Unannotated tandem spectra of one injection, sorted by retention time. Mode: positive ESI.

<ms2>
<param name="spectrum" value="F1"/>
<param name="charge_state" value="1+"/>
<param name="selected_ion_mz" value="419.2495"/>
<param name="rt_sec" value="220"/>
<m_z>143.0395 150.0849 151.0914 191.0889 191.7824 192.0952 193.1015 210.1281 341.2018 341.3077 343.1027</m_z>
<relInt>12 27 11 74 11 254 119 999 10 50 15</relInt>
</ms2>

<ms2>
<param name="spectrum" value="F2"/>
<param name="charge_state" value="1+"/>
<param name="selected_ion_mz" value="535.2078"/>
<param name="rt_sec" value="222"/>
<m_z>143.0418 191.0889 191.7799 192.0954 193.1015 209.1222 210.1282 341.3020 343.1208 348.9442 467.0218 474.9525</m_z>
<relInt>18 73 14 270 119 30 999 47 14 12 24 12</relInt>
</ms2>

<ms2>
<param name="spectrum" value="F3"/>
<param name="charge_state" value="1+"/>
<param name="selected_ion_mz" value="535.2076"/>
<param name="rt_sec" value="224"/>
<m_z>143.0377 156.9850 191.0899 191.7726 192.0953 193.1014 210.1280 240.0186 262.7128 307.6876 319.6590 319.7130 341.3058 341.4153 343.1330 466.5180 467.0415 474.9404</m_z>
<relInt>84 35 53 72 257 127 999 34 71 46 38 39 220 56 84 37 135 55</relInt>
</ms2>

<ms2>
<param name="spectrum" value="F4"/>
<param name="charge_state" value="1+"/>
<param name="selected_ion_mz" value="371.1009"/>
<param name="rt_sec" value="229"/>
<m_z>92.9210 94.9687 143.0416 155.1454 156.9870 168.1247 173.0773 191.7793 265.8176 291.8028 319.7786 319.9580 341.3336 341.3722 343.1118 348.9456 355.0693</m_z>
<relInt>47 66 147 48 51 66 50 110 49 49 75 76 363 94 138 71 999</relInt>
</ms2>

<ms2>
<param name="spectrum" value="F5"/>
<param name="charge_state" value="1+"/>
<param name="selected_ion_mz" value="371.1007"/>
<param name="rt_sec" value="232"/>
<m_z>98.1376 120.0832 132.0439 143.0381 150.0544 173.0768 188.1972 191.7744 211.0853 262.7037 266.9256 272.1446 307.6889 326.0853 341.3362 343.1225 348.9419 355.0690</m_z>
<relInt>48 47 80 94 77 50 34 111 58 98 41 44 64 166 324 96 54 999</relInt>
</ms2>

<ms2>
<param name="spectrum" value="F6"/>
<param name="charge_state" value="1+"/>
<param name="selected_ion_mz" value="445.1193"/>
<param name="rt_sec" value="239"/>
<m_z>138.9724 143.0344 168.1186 191.7700 241.0677 241.1376 244.9232 278.9543 293.9988 307.6853 319.8382 341.1158 341.1736 341.2727 341.3094 343.1046 353.1992 429.0879</m_z>
<relInt>63 179 109 152 68 62 68 67 69 71 60 57 122 257 357 109 70 999</relInt>
</ms2>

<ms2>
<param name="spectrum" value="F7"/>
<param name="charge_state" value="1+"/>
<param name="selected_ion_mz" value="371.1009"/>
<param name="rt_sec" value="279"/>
<m_z>141.9694 143.0374 155.8669 168.1316 191.7743 193.2243 193.2439 195.1124 255.3134 279.9394 313.3385 319.7312 341.2885 341.3369 343.1245 347.2179 348.9474 355.0687</m_z>
<relInt>50 124 53 64 99 125 105 184 53 51 52 58 121 405 146 52 91 999</relInt>
</ms2>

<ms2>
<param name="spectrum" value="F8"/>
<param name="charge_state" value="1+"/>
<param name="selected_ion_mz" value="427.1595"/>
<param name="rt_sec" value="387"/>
<m_z>120.1144 135.1257 143.0655 174.2078 193.1519 193.1715 193.1841 193.2011 193.2250 251.1631 322.0832 341.3146 341.3549 343.1133 348.9452 354.2372 409.1484 409.3025</m_z>
<relInt>56 57 57 55 132 110 57 108 90 66 57 157 476 155 61 56 999 55</relInt>
</ms2>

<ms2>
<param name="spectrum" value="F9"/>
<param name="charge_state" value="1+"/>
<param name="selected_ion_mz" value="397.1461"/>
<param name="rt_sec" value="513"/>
<m_z>120.1359 134.8274 156.8868 168.1246 193.1776 193.1985 193.2139 193.2374 270.2831 270.2968 279.0509 319.6773 325.1251 341.3146 341.4189 343.1135 348.9253 353.0289</m_z>
<relInt>36 31 28 45 40 67 56 41 32 32 33 39 999 231 43 95 52 35</relInt>
</ms2>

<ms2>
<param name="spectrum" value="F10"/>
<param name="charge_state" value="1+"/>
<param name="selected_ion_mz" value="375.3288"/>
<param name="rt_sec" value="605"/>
<m_z>95.0849 137.1322 143.0320 147.1196 170.9696 193.1907 193.2170 193.2357 211.2052 307.6732 313.2366 319.3811 341.2617 341.3222 341.3726 341.4245 348.9148 353.2005</m_z>
<relInt>20 22 39 21 20 17 21 42 243 22 999 19 17 32 116 21 23 17</relInt>
</ms2>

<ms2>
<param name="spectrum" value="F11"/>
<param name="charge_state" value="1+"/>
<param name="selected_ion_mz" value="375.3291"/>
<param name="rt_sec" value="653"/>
<m_z>143.0288 193.1661 193.1859 193.1981 193.2228 193.2403 211.2048 237.8228 254.9370 280.2294 307.6727 313.2367 319.6763 319.7836 341.2864 341.3849 343.1184 348.9236</m_z>
<relInt>133 61 80 84 132 62 210 55 57 51 80 999 66 61 76 374 109 66</relInt>
</ms2>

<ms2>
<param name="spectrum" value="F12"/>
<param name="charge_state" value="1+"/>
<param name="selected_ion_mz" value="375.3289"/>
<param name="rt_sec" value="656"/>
<m_z>143.0346 143.8239 160.9914 173.0721 191.7690 193.1966 193.2284 193.2460 204.1027 211.2052 261.0073 279.9468 307.6840 313.2362 317.9785 319.9214 343.1143 348.9200</m_z>
<relInt>152 53 50 68 96 76 115 103 54 237 49 51 94 999 59 48 141 78</relInt>
</ms2>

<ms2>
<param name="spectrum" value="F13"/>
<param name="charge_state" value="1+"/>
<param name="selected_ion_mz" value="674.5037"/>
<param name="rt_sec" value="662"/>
<m_z>191.7733 193.2334 265.1633 287.2590 309.1906 319.6757 319.7700 341.4153 343.1192 467.0217 467.1735 474.9698 503.3034 540.8735 572.1464 626.4662 657.4770 672.5059</m_z>
<relInt>73 47 37 46 46 39 44 228 60 121 40 54 113 35 154 65 999 134</relInt>
</ms2>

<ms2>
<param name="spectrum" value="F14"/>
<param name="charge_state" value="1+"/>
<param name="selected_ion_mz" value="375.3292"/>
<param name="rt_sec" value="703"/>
<m_z>137.0462 143.0327 170.9815 173.0701 190.9735 190.9872 190.9997 193.2120 193.2312 211.2060 242.0541 280.2061 313.2370 341.4143 343.1197 348.9361 353.2043</m_z>
<relInt>62 156 65 73 249 293 246 98 91 244 64 65 999 449 133 81 92</relInt>
</ms2>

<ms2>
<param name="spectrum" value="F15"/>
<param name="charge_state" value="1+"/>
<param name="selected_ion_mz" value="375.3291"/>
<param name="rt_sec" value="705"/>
<m_z>143.0398 168.1219 170.9895 190.9936 191.7743 211.2058 277.1077 283.7793 307.6898 313.2370 319.8083 319.8637 341.3636 341.4219 343.1018 353.2194</m_z>
<relInt>151 75 72 310 201 208 72 69 99 999 69 74 101 521 152 95</relInt>
</ms2>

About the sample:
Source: Homo sapiens
Instrument: LTQ Orbitrap
Sample: treatment: bilberry (Vaccinium myrtillus) supplement; time: 360 min; method: positive ionization, DDA, LTQ Orbitrap; material: urine
Dataset: FBMN Bilberry Blueberry Intervention Human Trial Urine
Keywords: Metabolomics, Clinical trial, Human Urine, High Resolution LC-MS
Accession: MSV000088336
